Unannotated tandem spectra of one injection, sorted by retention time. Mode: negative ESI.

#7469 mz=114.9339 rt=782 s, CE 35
tall [> 30 %]: 97.9310; 114.9336
medium [5–30 %]: 51.7525; 92.4754; 59.3756; 51.5376

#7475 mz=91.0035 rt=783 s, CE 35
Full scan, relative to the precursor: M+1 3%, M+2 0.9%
tall [> 30 %]: 86.0110; 70.3851; 77.9939; 86.0209; 74.2402; 70.1168; 77.2853

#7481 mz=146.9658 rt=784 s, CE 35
tall [> 30 %]: 61.9881
short [≤ 5 %]: 102.9318

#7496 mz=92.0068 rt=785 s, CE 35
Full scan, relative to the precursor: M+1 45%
tall [> 30 %]: 84.6162; 59.5913; 82.9393; 52.6677; 67.4111

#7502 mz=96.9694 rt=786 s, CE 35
tall [> 30 %]: 79.9571; 78.9587

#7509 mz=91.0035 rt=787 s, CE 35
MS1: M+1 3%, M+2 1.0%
tall [> 30 %]: 77.7798; 89.4707; 77.1958; 66.3374; 76.1925; 59.0663; 58.5375

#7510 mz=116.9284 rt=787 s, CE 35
tall [> 30 %]: 99.9255; 116.9282
short [≤ 5 %]: 73.0292

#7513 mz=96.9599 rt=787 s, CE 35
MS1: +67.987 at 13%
tall [> 30 %]: 96.9598; 79.9571
medium [5–30 %]: 78.9587

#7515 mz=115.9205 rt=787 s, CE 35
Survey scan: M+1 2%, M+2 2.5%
tall [> 30 %]: 99.9255; 115.9204
medium [5–30 %]: 97.9311; 74.0247

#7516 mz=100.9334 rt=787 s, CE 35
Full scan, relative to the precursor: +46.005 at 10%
tall [> 30 %]: 100.9334; 57.0344; 81.0128; 97.8543

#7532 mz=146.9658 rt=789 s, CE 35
tall [> 30 %]: 61.9881

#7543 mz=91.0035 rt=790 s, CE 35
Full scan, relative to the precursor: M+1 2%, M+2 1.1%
tall [> 30 %]: 64.8882; 56.0602; 66.7778

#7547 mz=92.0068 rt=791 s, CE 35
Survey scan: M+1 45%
tall [> 30 %]: 50.7751; 74.1361; 76.6411; 55.8273; 62.1900; 63.6208; 79.7178; 70.5489; 53.2740; 84.4928

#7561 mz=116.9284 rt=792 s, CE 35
tall [> 30 %]: 99.9255; 116.9282
medium [5–30 %]: 73.0292

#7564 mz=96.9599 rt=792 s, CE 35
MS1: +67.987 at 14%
tall [> 30 %]: 96.9598; 79.9571
medium [5–30 %]: 78.9587

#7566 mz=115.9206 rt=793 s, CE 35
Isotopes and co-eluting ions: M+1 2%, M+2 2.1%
tall [> 30 %]: 99.9255; 115.9203
medium [5–30 %]: 78.0064; 75.0878

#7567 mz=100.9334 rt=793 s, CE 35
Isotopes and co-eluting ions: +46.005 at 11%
tall [> 30 %]: 100.9335; 71.0588; 70.8837

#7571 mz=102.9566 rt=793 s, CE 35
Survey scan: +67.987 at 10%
tall [> 30 %]: 59.0136; 57.0343; 68.7852; 83.9422; 58.4703; 101.2125; 50.3105

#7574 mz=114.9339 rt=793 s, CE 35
tall [> 30 %]: 97.9310; 114.9338
medium [5–30 %]: 60.1272; 50.2783; 94.6627; 61.7002; 65.1850; 58.1625; 60.8501; 92.2484; 54.9113; 66.7655; 97.7324; 106.6488; 112.2671

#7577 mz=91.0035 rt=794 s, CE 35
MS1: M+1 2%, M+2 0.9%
tall [> 30 %]: 50.3751; 82.5288; 54.5876; 67.0301; 76.2292

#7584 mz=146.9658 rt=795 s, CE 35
tall [> 30 %]: 61.9881

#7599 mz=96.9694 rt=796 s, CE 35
tall [> 30 %]: 79.9571
medium [5–30 %]: 78.9587

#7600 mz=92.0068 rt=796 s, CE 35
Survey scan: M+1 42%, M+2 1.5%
tall [> 30 %]: 64.7239; 63.4825; 77.9763; 52.4184; 56.8864; 50.2096

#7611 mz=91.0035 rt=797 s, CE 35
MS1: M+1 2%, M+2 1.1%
tall [> 30 %]: 61.7929; 75.3572; 73.1643; 51.9005; 56.3036; 59.3985

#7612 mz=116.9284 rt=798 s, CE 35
tall [> 30 %]: 99.9255; 116.9282
medium [5–30 %]: 73.0292

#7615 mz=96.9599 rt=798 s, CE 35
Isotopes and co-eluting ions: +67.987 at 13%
tall [> 30 %]: 96.9598; 79.9571
medium [5–30 %]: 78.9587

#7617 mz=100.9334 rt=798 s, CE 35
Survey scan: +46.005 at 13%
tall [> 30 %]: 100.9329; 57.0344; 83.9305

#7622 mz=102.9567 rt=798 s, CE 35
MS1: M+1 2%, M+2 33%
tall [> 30 %]: 59.0136; 57.0343; 53.0327; 78.0383; 77.9008

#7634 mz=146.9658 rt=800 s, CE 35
tall [> 30 %]: 61.9881

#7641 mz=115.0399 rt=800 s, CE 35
tall [> 30 %]: 97.9310
medium [5–30 %]: 84.0359; 82.0451; 85.0519

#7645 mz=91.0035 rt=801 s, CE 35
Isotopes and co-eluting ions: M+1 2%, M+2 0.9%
tall [> 30 %]: 74.5327; 60.3640; 57.2024; 67.2768; 50.6549; 81.5696; 78.1216; 59.1196; 58.1507

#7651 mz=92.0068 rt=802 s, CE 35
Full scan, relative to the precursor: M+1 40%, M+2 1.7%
tall [> 30 %]: 72.2238; 58.1395; 85.5576; 81.1623; 53.9740

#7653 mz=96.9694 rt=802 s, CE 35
tall [> 30 %]: 79.9570
medium [5–30 %]: 78.9587

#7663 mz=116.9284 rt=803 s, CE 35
tall [> 30 %]: 99.9255; 116.9282
medium [5–30 %]: 73.0292

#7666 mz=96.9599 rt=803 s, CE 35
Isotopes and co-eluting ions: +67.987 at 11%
tall [> 30 %]: 96.9598; 79.9571
medium [5–30 %]: 78.9587

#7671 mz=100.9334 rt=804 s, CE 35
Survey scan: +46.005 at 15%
tall [> 30 %]: 100.9333; 67.9803

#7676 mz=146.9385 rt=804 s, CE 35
tall [> 30 %]: 61.9881

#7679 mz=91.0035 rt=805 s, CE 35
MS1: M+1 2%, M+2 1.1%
tall [> 30 %]: 57.4386; 74.5656; 50.7684; 65.8593; 61.7308

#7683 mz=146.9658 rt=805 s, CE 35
tall [> 30 %]: 61.9881

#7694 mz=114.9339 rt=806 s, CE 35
tall [> 30 %]: 97.9309; 114.9336
medium [5–30 %]: 98.8720; 81.8924

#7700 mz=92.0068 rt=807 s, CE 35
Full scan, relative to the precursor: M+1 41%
tall [> 30 %]: 53.8552; 74.1249; 50.7932; 51.2218; 54.2121

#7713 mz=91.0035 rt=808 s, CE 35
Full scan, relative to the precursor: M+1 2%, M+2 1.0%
tall [> 30 %]: 51.0751; 64.1732; 51.2432; 58.4551

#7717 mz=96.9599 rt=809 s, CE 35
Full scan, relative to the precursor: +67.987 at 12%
tall [> 30 %]: 96.9598; 79.9571
medium [5–30 %]: 78.9588

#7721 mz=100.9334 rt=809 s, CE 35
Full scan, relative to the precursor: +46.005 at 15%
tall [> 30 %]: 100.9335; 57.0343; 80.0257; 63.9291; 83.9304

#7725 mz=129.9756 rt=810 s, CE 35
tall [> 30 %]: 61.9881
medium [5–30 %]: 88.0401

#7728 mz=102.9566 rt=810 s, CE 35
tall [> 30 %]: 59.0135; 57.0343; 85.1085; 56.9548; 87.8652; 66.0064; 56.9589

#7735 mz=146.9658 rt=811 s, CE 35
tall [> 30 %]: 61.9881

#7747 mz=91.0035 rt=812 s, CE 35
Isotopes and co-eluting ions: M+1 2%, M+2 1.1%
tall [> 30 %]: 77.2732; 52.6740; 54.7561; 82.6910; 61.4853; 61.6537; 55.4857

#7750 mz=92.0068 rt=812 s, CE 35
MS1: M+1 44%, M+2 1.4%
tall [> 30 %]: 52.2290

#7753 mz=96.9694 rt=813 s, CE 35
tall [> 30 %]: 79.9571
medium [5–30 %]: 78.9587

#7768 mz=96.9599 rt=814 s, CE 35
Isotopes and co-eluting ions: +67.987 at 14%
tall [> 30 %]: 96.9598; 79.9571
medium [5–30 %]: 78.9587

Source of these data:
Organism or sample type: Homo sapiens
Acquired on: Thermo Fusion Tribrid Orbitrap
Material: colon biopsy
Treatment: before FMT-AID
Clinical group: ulcerative colitis
Sample: factor: Pre-FMT; chromatography: Reversed phase; ACQUITY UPLC CSH C18 (100 x 1 mm, 1.7 um); sample source: Biopsy
Dataset: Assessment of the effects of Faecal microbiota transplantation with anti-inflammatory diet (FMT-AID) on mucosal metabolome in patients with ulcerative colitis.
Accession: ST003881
